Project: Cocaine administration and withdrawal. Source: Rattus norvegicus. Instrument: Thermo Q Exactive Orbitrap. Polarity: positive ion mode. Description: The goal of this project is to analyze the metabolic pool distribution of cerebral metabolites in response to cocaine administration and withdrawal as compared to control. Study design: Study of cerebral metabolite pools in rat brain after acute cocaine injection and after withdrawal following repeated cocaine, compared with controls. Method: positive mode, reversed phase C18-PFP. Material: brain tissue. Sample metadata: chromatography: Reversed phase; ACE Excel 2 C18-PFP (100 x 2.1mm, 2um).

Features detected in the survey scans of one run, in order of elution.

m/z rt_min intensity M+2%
463.3 5.24 5.4e4 -
425.0 5.24 5.1e4 -
422.1 5.24 4.9e4 -
421.2 5.24 4.6e4 -
420.0 5.24 4.5e4 -
392.3 5.24 3.9e4 -
404.1 5.24 3.0e4 -
881.9 5.24 6.1e4 -
612.7 5.24 3.8e4 -
360.4 5.25 1.5e5 -
646.1 5.25 8.0e4 -
288.2 5.25 7.7e4 -
594.0 5.25 3.2e4 -
684.2 5.25 3.1e4 -
714.3 5.25 3.0e4 -
301.3 5.26 1.4e5 -
299.3 5.26 8.8e4 -
333.4 5.26 8.5e4 -
295.3 5.26 8.1e4 -
255.2 5.26 7.2e4 -
149.1 5.26 6.6e4 -
271.2 5.26 5.5e4 -
651.4 5.26 4.6e4 -
617.3 5.26 4.3e4 -
537.9 5.26 4.2e4 -
616.6 5.26 4.0e4 -
572.5 5.26 3.9e4 -
336.2 5.26 3.5e4 -
585.3 5.26 3.2e4 -
538.3 5.27 5.3e4 -
105.1 5.28 7.5e4 -
399.3 5.28 6.5e4 -
652.5 5.28 3.2e4 -
558.8 5.28 3.0e4 -
610.6 5.28 3.0e4 -
282.2 5.28 4.2e4 -
234.1 5.28 3.7e4 -
466.3 5.28 3.2e4 -
637.5 5.28 3.1e4 -
340.2 5.29 9.3e4 -
345.3 5.29 6.1e4 -
274.2 5.29 4.9e4 -
300.2 5.29 4.4e4 -
599.1 5.29 3.4e4 -
372.2 5.29 3.4e4 -
639.2 5.29 3.3e4 -
388.2 5.29 3.0e4 -
264.1 5.30 6.6e4 -
219.3 5.30 5.5e4 -
609.4 5.30 3.7e4 -
352.2 5.30 3.6e4 -
561.3 5.30 3.5e4 -
685.1 5.30 3.4e4 -
540.2 5.30 3.1e4 -
613.9 5.30 3.1e4 -
663.6 5.30 3.0e4 -
553.3 5.30 3.0e4 -
101.2 5.30 1.3e5 -
619.6 5.30 5.7e4 -
293.2 5.30 5.2e4 -
310.1 5.30 5.2e4 -
308.2 5.30 4.7e4 -
269.4 5.30 4.2e4 -
523.8 5.30 3.9e4 -
390.2 5.30 3.3e4 -
440.3 5.30 3.1e4 -
162.1 5.30 3.0e4 -
273.1 5.31 6.2e4 -
641.6 5.31 3.4e4 -
257.0 5.32 8.4e4 -
881.9 5.32 6.2e4 -
207.2 5.32 4.7e4 -
621.5 5.32 3.8e4 -
630.5 5.32 3.5e4 -
888.6 5.32 3.4e4 -
307.3 5.32 3.3e4 -
881.1 5.32 3.1e4 -
718.3 5.33 6.3e4 29
286.2 5.33 3.1e4 -
283.1 5.33 4.7e4 -
401.4 5.33 4.6e4 -
550.7 5.34 1.3e5 -
287.0 5.34 6.4e4 -
309.3 5.34 5.6e4 -
357.3 5.34 4.6e4 -
316.1 5.34 4.1e4 -
662.2 5.34 3.9e4 -
606.4 5.34 3.8e4 -
312.3 5.35 6.1e4 -
356.2 5.35 5.8e4 -
620.6 5.35 5.3e4 -
405.3 5.35 4.3e4 -
597.0 5.35 3.9e4 -
317.2 5.35 3.6e4 -
576.6 5.35 3.3e4 -
489.3 5.35 3.2e4 -
287.7 5.35 3.2e4 -
664.4 5.35 3.0e4 -
444.3 5.35 9.2e4 -
400.2 5.35 5.6e4 -
488.2 5.35 5.0e4 -
297.3 5.35 4.4e4 -
564.3 5.36 1.0e5 -
501.3 5.36 6.7e4 -
637.6 5.36 6.3e4 -
464.3 5.36 6.3e4 -
499.6 5.36 5.6e4 -
548.3 5.36 5.1e4 -
881.5 5.36 4.9e4 -
491.4 5.36 4.6e4 -
557.4 5.36 3.4e4 -
254.2 5.36 3.2e4 -
236.3 5.37 1.1e5 -
244.3 5.37 9.7e4 -
500.3 5.37 9.2e4 -
245.2 5.37 6.5e4 -
461.0 5.37 5.8e4 -
497.3 5.37 5.6e4 -
228.3 5.37 5.0e4 -
532.3 5.37 4.5e4 -
237.2 5.37 4.2e4 -
549.2 5.37 4.1e4 -
342.2 5.37 4.0e4 -
855.8 5.37 3.0e4 -
533.4 5.37 1.1e5 -
535.3 5.37 8.4e4 -
96.2 5.37 8.2e4 -
537.4 5.37 4.5e4 -
506.3 5.37 4.3e4 -
541.4 5.37 4.1e4 -
498.4 5.37 3.1e4 -
518.2 5.38 6.4e4 -
476.2 5.38 5.8e4 -
614.2 5.38 5.2e4 -
299.1 5.39 5.6e4 -
368.1 5.40 1.3e5 -
373.3 5.40 7.2e4 -
612.4 5.40 3.4e4 -
316.1 5.41 7.6e4 -
474.1 5.41 5.8e4 -
516.3 5.41 5.3e4 -
323.3 5.41 3.8e4 -
480.5 5.41 3.5e4 -
483.4 5.41 3.1e4 -
318.1 5.42 1.3e5 -
640.3 5.42 9.1e4 -
719.5 5.42 6.7e4 -
274.5 5.42 3.2e4 -
512.2 5.42 3.1e4 -
714.3 5.42 1.1e5 -
766.4 5.42 3.6e4 -
634.4 5.43 9.2e4 -
678.4 5.43 8.1e4 -
595.3 5.43 5.3e4 -
722.4 5.43 4.8e4 -
630.3 5.43 3.5e4 -
683.6 5.43 3.3e4 -
746.6 5.43 3.3e4 -
727.7 5.43 3.2e4 -
546.4 5.44 1.0e5 -
590.4 5.44 1.0e5 -
566.3 5.44 7.5e4 -
680.3 5.44 6.1e4 -
551.4 5.44 4.6e4 -
515.7 5.44 3.9e4 -
552.4 5.44 3.8e4 -
586.4 5.44 3.7e4 -
459.4 5.44 3.4e4 -
592.4 5.44 3.2e4 -
661.3 5.44 7.1e4 -
463.5 5.44 6.0e4 -
414.3 5.44 5.7e4 -
681.2 5.44 5.3e4 -
663.4 5.44 5.1e4 -
596.4 5.44 4.7e4 -
419.4 5.44 4.1e4 -
278.2 5.44 3.9e4 -
611.5 5.44 3.6e4 -
500.4 5.45 9.9e4 -
542.4 5.45 8.6e4 -
393.6 5.45 7.2e4 -
458.4 5.45 6.9e4 -
613.8 5.45 4.8e4 -
773.8 5.45 3.7e4 -
579.4 5.45 3.4e4 -
605.4 5.46 8.9e4 -
282.5 5.46 5.8e4 -
569.4 5.46 4.9e4 -
536.4 5.46 4.4e4 -
619.7 5.46 4.1e4 -
613.0 5.46 3.6e4 -
281.2 5.47 1.2e5 -
272.3 5.47 1.2e5 -
280.2 5.47 7.9e4 -
264.4 5.47 6.5e4 -
288.9 5.47 4.3e4 -
573.5 5.47 4.1e4 -
660.7 5.47 3.2e4 -
606.3 5.47 7.1e4 -
607.4 5.47 6.9e4 -
864.9 5.47 3.3e4 -
353.2 5.48 5.7e4 -
369.3 5.48 4.1e4 -
725.4 5.48 3.0e4 -
881.5 5.48 3.4e4 -
622.0 5.48 3.2e4 -
616.3 5.49 3.5e4 -
568.6 5.49 3.3e4 -
166.1 5.50 3.4e4 -
328.1 5.50 3.2e4 -
350.1 5.50 3.2e4 -
438.3 5.50 3.1e4 -
429.3 5.50 3.0e4 -
385.2 5.51 3.7e4 -
351.3 5.51 1.4e5 -
332.1 5.51 1.0e5 -
345.5 5.51 8.2e4 -
678.8 5.51 6.0e4 -
664.4 5.51 3.7e4 -
187.0 5.51 3.4e4 -
556.2 5.51 3.3e4 -
518.4 5.52 9.6e4 -
420.1 5.52 7.2e4 -
425.4 5.52 6.5e4 -
268.7 5.52 4.1e4 -
638.9 5.52 4.1e4 -
495.5 5.52 3.1e4 -
426.3 5.52 3.1e4 -
292.1 5.53 6.7e4 -
454.1 5.53 6.5e4 -
476.3 5.53 4.8e4 -
337.3 5.53 4.4e4 -
903.6 5.53 3.0e4 -
315.1 5.53 8.7e4 -
330.2 5.53 6.8e4 -
777.9 5.53 5.9e4 -
454.3 5.53 5.4e4 -
780.2 5.53 4.7e4 -
297.2 5.53 4.2e4 -
334.2 5.53 3.6e4 -
729.2 5.53 3.0e4 -
778.5 5.54 1.4e5 -
379.3 5.54 1.2e5 -
449.6 5.54 4.4e4 -
959.1 5.55 1.2e5 -
325.3 5.55 1.2e5 -
677.9 5.55 1.1e5 -
303.3 5.55 9.4e4 -
638.2 5.55 7.6e4 -
981.2 5.55 5.7e4 -
317.3 5.55 4.1e4 -
512.5 5.55 4.1e4 -
529.2 5.55 4.0e4 -
656.6 5.55 3.5e4 -
636.2 5.56 1.2e5 -
308.4 5.56 6.3e4 -
641.4 5.56 5.6e4 -
355.2 5.57 9.6e4 -
730.5 5.57 8.2e4 -
501.8 5.57 3.9e4 -
422.2 5.57 1.2e5 -
656.4 5.57 3.2e4 -
301.3 5.58 1.3e5 -
427.4 5.58 9.0e4 -
279.3 5.58 8.0e4 -
341.3 5.58 5.8e4 -
333.2 5.58 5.2e4 -
612.3 5.58 4.8e4 -
428.4 5.58 4.4e4 -
474.6 5.58 3.6e4 -
489.6 5.58 3.1e4 -
164.3 5.58 3.1e4 -
335.3 5.59 5.7e4 -
607.7 5.59 5.4e4 -
732.5 5.59 3.6e4 -
618.5 5.59 3.0e4 -
271.3 5.59 3.6e4 -
634.6 5.59 3.0e4 -
461.4 5.61 9.8e4 -
256.8 5.62 1.1e5 -
398.2 5.62 1.1e5 -
403.4 5.62 4.7e4 -
351.3 5.63 1.2e5 -
340.9 5.63 8.0e4 -
343.0 5.63 7.8e4 -
571.2 5.63 6.2e4 -
329.3 5.63 5.0e4 -
479.3 5.63 3.8e4 -
591.3 5.63 3.7e4 -
563.3 5.64 7.8e4 -
565.3 5.64 7.5e4 -
352.4 5.64 6.9e4 -
345.0 5.64 6.6e4 -
552.7 5.64 6.3e4 -
363.2 5.64 5.2e4 -
593.5 5.64 5.1e4 -
547.4 5.64 5.0e4 -
464.7 5.64 4.7e4 -
562.5 5.64 4.5e4 -
573.3 5.64 4.1e4 -
356.1 5.64 3.8e4 -
685.6 5.64 3.5e4 -
299.3 5.64 3.3e4 -
574.3 5.64 3.3e4 -
757.5 5.64 3.3e4 -
647.5 5.64 3.2e4 -
881.5 5.64 8.0e4 29
325.3 5.64 6.7e4 -
708.2 5.64 5.6e4 -
710.2 5.64 5.3e4 -
336.3 5.64 4.5e4 -
931.6 5.64 4.1e4 -
717.4 5.64 4.0e4 -
255.2 5.64 3.6e4 -
903.6 5.64 3.4e4 -
765.6 5.64 3.3e4 -
905.6 5.64 3.2e4 -
850.6 5.64 3.1e4 -
344.3 5.65 9.2e4 -
652.4 5.65 5.4e4 -
882.9 5.65 5.1e4 -
602.4 5.65 4.8e4 -
682.1 5.65 4.4e4 -
642.3 5.65 3.8e4 -
864.6 5.65 3.7e4 -
655.8 5.65 3.4e4 -
463.2 5.65 3.2e4 -
274.3 5.65 3.1e4 -
620.5 5.65 3.1e4 -
515.1 5.65 3.0e4 -
598.3 5.65 3.0e4 -
305.3 5.66 1.2e5 -
331.2 5.66 8.1e4 -
682.6 5.66 7.9e4 -
611.4 5.66 6.5e4 -
683.2 5.66 5.1e4 -
367.3 5.66 3.9e4 -
664.5 5.66 3.8e4 -
684.0 5.66 3.6e4 -
500.7 5.66 3.6e4 -
948.6 5.66 3.4e4 -
369.4 5.66 4.0e4 -
662.5 5.66 3.6e4 -
514.2 5.66 3.5e4 -
526.3 5.66 3.4e4 -
711.0 5.66 3.3e4 -
282.5 5.67 7.3e4 -
890.6 5.67 3.6e4 -
268.5 5.68 3.6e4 -
878.8 5.68 3.5e4 -
622.9 5.69 7.4e4 -
604.5 5.69 5.6e4 -
624.2 5.69 5.2e4 -
616.8 5.69 4.6e4 -
758.5 5.69 4.5e4 -
339.3 5.69 4.5e4 -
975.8 5.69 4.1e4 -
916.0 5.69 4.0e4 -
887.4 5.69 4.0e4 -
617.6 5.69 3.9e4 -
901.6 5.69 3.5e4 -
744.1 5.69 3.4e4 -
691.4 5.69 3.4e4 -
331.4 5.70 1.4e5 -
538.2 5.70 1.2e5 28
337.2 5.70 1.1e5 -
281.2 5.70 9.4e4 -
298.2 5.70 9.0e4 -
615.1 5.70 8.9e4 -
303.2 5.70 6.6e4 -
366.4 5.70 4.3e4 -
627.0 5.70 4.1e4 -
625.5 5.70 4.0e4 -
902.5 5.70 3.9e4 -
560.6 5.70 3.8e4 -
906.8 5.70 3.6e4 -
591.2 5.70 3.5e4 -
632.4 5.70 3.5e4 -
584.9 5.70 3.4e4 -
974.3 5.70 3.4e4 -
453.3 5.70 3.2e4 -
781.5 5.70 3.1e4 -
613.5 5.71 8.7e4 -
389.0 5.71 4.0e4 -
716.4 5.71 3.7e4 -
476.6 5.71 3.6e4 -
524.3 5.71 3.4e4 -
160.4 5.72 3.6e4 -
553.5 5.72 3.1e4 -
452.4 5.72 3.0e4 -
881.8 5.73 5.3e4 -
721.2 5.74 1.4e5 21
380.5 5.74 1.3e5 -
381.4 5.74 7.9e4 -
722.1 5.74 6.6e4 -
440.3 5.74 3.1e4 -
837.0 5.74 3.1e4 -
380.8 5.75 9.8e4 -
361.2 5.75 6.1e4 -
308.2 5.75 6.1e4 -
